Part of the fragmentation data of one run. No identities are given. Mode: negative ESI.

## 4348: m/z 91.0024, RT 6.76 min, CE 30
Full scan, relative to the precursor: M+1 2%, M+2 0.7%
50.0683:810
66.6978:999
80.3533:919

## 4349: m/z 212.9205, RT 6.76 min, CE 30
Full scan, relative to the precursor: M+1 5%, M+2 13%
64.9691:110
128.9585:999
147.1003:49

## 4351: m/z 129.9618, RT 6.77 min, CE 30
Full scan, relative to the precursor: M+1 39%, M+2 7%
66.7473:999
105.7437:960

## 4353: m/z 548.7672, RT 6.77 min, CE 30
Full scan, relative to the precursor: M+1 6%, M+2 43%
128.9585:999
212.9203:46
296.8828:70

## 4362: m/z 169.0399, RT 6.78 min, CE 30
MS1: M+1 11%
168.9964:8
169.0399:999
169.0752:9

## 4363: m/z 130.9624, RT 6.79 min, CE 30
56.9610:921
67.5291:899
98.3079:999

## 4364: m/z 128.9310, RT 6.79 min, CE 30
64.0174:875
64.7848:830
75.5574:922
80.9309:956
82.2484:945
101.3650:999
112.9346:952

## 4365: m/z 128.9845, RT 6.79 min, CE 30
89.1779:999
90.0066:992
103.2518:897
112.7181:891

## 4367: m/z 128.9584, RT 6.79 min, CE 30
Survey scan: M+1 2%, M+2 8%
62.8122:890
72.8887:999
94.4324:968

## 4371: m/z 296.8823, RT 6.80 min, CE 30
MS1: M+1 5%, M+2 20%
128.9585:999

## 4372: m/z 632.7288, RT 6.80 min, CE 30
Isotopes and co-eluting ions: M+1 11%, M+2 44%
128.9585:999
212.9206:81
296.8824:167

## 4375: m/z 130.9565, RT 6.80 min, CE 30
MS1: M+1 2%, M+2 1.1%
52.0211:532
52.0514:670
54.9095:675
61.0155:832
61.0894:777
63.0296:692
78.9656:999
123.1335:793
123.8421:794
128.9290:747

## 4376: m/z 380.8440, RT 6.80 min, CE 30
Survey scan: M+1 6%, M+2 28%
128.9585:999

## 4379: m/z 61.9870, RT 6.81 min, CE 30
61.9870:999

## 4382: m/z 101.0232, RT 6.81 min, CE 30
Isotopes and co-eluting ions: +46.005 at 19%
73.0281:999
101.0231:610

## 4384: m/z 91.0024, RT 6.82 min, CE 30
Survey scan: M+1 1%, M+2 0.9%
64.8551:999
69.0813:933
69.7360:969
73.5092:848
87.9340:985

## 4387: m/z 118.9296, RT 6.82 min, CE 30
65.7181:812
90.8536:913
98.2059:999

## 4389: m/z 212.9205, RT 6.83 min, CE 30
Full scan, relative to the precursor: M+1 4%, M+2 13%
128.9585:999

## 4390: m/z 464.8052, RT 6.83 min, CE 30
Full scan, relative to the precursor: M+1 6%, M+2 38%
128.9585:999
212.9206:34

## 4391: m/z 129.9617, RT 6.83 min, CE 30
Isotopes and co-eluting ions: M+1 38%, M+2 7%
50.1219:863
52.2251:845
64.0101:915
64.6739:999
102.2076:835

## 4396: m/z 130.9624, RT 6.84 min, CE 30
70.8547:804
71.0253:999
71.9992:855
104.5886:800

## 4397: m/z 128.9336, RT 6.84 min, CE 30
54.5326:763
80.0308:830
107.3615:999

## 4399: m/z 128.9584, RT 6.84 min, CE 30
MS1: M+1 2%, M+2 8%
75.9651:932
96.4198:999
99.3543:948

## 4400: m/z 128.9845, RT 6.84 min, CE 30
78.4735:957
95.4496:999

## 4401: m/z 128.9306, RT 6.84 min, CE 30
65.9728:812
84.0585:999
104.0098:929
107.0896:947

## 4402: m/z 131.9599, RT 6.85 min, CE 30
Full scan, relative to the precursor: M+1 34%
51.6651:999

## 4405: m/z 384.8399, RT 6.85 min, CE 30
73.0475:40
126.1264:38
128.9587:999
130.9563:946
208.1703:45
215.1965:221
304.2583:45
329.2013:46

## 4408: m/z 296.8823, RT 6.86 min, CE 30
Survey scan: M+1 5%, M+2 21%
128.9585:999

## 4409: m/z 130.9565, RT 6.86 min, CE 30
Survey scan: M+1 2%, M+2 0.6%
59.2910:803
59.8316:896
66.6022:714
66.8887:886
82.5359:841
84.7780:959
93.4580:866
109.2784:874
115.5070:999

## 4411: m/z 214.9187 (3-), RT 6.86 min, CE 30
128.9585:996
130.9563:999

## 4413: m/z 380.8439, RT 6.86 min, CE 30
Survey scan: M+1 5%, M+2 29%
128.9585:999

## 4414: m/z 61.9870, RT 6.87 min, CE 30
61.9870:999

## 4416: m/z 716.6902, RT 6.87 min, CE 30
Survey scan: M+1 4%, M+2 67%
128.9585:999
212.9207:92
296.8825:219
380.8430:39

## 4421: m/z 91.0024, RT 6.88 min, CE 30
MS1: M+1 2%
51.4748:999
58.4150:972

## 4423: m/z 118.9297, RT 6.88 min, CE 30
67.2725:820
70.1667:906
81.3853:999
90.2895:949
94.6681:906
107.4118:896

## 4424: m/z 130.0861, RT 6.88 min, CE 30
69.7104:43
70.9411:33
127.0680:38
130.0863:999

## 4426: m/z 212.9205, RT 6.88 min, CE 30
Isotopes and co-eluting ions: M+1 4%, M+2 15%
128.9585:999

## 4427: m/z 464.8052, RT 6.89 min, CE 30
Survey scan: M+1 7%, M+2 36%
128.9585:999
212.9205:34

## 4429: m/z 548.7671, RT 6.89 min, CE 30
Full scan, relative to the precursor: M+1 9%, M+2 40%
128.9585:999
212.9206:70
296.8826:87

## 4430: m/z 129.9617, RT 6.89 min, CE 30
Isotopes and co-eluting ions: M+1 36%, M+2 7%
70.4288:999
70.6405:825
73.8843:889

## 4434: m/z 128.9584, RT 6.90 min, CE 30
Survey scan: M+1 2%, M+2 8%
84.5338:999
90.5216:975

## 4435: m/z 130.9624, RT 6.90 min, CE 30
53.9387:902
54.1546:846
73.2646:910
73.6450:999
103.8415:953
126.9655:979

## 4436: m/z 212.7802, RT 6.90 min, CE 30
128.9585:999

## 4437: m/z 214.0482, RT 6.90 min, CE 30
128.9587:103
129.9621:159
130.0864:999

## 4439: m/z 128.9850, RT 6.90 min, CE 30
55.1483:849
56.8724:839
83.1718:999
124.1331:912

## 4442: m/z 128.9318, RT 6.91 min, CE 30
76.1996:967
118.9555:999

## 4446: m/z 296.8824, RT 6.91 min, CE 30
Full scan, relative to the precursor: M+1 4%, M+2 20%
128.9585:999

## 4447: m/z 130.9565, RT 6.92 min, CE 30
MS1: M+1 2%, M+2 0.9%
51.2613:967
75.2224:999

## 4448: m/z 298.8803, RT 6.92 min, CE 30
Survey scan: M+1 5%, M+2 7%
128.9586:999
130.9562:435

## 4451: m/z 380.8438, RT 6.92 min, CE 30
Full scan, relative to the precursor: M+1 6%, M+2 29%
128.9585:999

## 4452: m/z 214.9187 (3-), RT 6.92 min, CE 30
59.1309:34
88.0469:32
94.0904:35
104.1624:35
128.9586:999
130.9563:991
534.6109:36

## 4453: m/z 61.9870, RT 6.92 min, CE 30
61.9870:999

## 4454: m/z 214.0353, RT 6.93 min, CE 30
76.0237:87
128.9587:139
129.9618:438
130.0865:999

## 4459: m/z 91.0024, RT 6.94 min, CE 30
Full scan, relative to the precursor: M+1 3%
53.9548:999

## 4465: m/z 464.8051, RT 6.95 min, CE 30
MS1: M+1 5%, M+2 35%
128.9585:999
212.7830:98
212.9207:37

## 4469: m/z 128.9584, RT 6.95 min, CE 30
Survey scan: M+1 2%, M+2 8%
85.6026:999
89.5208:871
96.5107:888

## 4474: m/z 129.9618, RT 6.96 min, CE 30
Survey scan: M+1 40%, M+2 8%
53.1758:863
58.1175:793
77.2349:999
87.2315:929
103.0328:845

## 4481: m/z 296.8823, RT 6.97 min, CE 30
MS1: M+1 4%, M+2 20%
128.9585:999
218.3726:40

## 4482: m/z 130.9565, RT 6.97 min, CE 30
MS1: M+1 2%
52.5710:999
53.5149:845
55.9930:983

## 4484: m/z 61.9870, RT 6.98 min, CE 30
61.9870:999

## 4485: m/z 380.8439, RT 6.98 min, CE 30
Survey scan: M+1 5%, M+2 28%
128.9585:999

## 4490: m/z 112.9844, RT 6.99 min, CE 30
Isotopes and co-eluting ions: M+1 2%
52.3120:778
59.4949:760
72.7205:999

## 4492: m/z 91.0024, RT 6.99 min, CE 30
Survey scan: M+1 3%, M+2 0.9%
51.0147:874
71.8638:951
84.8005:999

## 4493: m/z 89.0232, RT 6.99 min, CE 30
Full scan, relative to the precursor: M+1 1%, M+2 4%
73.9904:205
78.5953:189
89.0234:999

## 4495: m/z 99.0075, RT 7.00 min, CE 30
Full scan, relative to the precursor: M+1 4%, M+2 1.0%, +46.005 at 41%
51.7662:110
68.3002:117
71.0126:999
84.1874:124
87.0599:119
91.6374:133
99.0077:147

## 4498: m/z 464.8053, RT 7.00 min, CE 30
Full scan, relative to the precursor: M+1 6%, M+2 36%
128.9585:999
212.9209:47

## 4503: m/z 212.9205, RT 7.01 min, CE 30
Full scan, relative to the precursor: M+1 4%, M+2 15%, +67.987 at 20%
64.9688:72
128.9585:999
149.1158:71

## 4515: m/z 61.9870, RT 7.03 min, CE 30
61.9870:999

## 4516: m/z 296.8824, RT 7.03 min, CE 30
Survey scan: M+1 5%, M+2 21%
128.9585:999
237.0515:118

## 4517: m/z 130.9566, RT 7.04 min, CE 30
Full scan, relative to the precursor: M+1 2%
55.3647:999
58.2748:798
74.7080:843
124.7338:930

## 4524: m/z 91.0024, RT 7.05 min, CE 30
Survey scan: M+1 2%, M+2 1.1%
51.0804:866
77.6001:999

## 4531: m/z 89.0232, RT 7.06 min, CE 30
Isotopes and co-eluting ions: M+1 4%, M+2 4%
59.0124:280
71.0127:184
89.0233:999

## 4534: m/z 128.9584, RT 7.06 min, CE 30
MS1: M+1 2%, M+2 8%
55.6325:927
67.0178:999
116.5747:955

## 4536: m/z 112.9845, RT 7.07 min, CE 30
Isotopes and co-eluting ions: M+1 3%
52.8306:266
85.0283:999
92.1593:290

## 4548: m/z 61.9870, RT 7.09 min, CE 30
61.9870:999

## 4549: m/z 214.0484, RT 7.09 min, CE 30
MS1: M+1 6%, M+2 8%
61.9870:35
130.0863:999

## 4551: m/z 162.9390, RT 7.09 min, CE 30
61.9871:999

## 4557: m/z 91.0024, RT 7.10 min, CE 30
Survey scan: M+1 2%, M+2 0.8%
64.0563:916
65.5273:976
70.3375:999

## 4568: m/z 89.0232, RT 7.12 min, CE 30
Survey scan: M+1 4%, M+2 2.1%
57.8780:112
59.0125:711
71.0123:185
80.2428:114
82.5374:112
89.0232:999

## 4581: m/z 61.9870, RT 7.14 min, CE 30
61.9870:999

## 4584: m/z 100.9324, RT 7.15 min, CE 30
55.0178:98
59.0125:75
71.0129:80
73.0282:208
100.9323:999

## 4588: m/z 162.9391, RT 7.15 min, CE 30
61.9870:999

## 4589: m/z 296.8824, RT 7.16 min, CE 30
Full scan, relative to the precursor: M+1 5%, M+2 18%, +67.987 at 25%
128.9586:999
196.0283:645

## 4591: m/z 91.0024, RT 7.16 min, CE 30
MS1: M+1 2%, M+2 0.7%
81.3650:999

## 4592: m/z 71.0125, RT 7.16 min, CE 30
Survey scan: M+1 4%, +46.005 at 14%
53.6395:62
58.1365:41
61.3171:43
68.9967:55
71.0126:999

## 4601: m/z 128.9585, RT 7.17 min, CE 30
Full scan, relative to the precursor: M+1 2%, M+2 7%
54.6197:435
57.6542:510
67.0175:999
68.2402:390
89.8948:432
120.6725:462

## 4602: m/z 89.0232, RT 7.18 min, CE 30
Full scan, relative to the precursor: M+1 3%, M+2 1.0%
58.9363:52
59.0125:999
71.0124:117
89.0232:450

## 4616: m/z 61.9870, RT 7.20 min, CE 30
61.9870:999

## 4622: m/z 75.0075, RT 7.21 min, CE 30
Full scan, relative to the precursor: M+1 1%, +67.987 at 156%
57.7864:16
61.4111:16
69.0323:17
72.9918:72
75.0075:999

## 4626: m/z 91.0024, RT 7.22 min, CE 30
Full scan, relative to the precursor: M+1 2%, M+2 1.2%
55.3945:821
80.7757:999

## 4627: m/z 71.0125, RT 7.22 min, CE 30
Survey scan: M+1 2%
53.0020:43
62.4471:30
63.4189:32
68.6189:34
71.0126:999

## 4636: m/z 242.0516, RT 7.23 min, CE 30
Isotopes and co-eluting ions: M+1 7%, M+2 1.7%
61.9870:999

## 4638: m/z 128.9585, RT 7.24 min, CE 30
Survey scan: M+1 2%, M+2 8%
57.0338:734
67.0176:999

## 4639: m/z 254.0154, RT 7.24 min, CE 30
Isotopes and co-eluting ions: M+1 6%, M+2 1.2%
61.9870:999

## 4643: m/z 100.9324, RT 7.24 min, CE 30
55.0176:351
59.0124:193
73.0281:203
83.0127:58
100.9324:999

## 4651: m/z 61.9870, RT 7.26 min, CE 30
61.9870:999

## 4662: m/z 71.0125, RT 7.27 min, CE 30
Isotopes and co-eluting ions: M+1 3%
50.3302:17
53.0019:30
71.0125:999

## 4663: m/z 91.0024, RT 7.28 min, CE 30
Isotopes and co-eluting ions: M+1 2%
53.7511:877
59.9932:925
61.2769:965
72.3448:999

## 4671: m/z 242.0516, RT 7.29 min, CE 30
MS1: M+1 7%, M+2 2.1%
61.9870:999

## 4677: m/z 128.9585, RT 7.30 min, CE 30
57.0332:999
67.0176:867

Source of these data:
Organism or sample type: Arabidopsis thaliana
Instrument: Thermo Q Exactive HF hybrid Orbitrap
Sample: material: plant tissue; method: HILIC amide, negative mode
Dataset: Arabidopsis Nit1 knockout metabolomics
Accession: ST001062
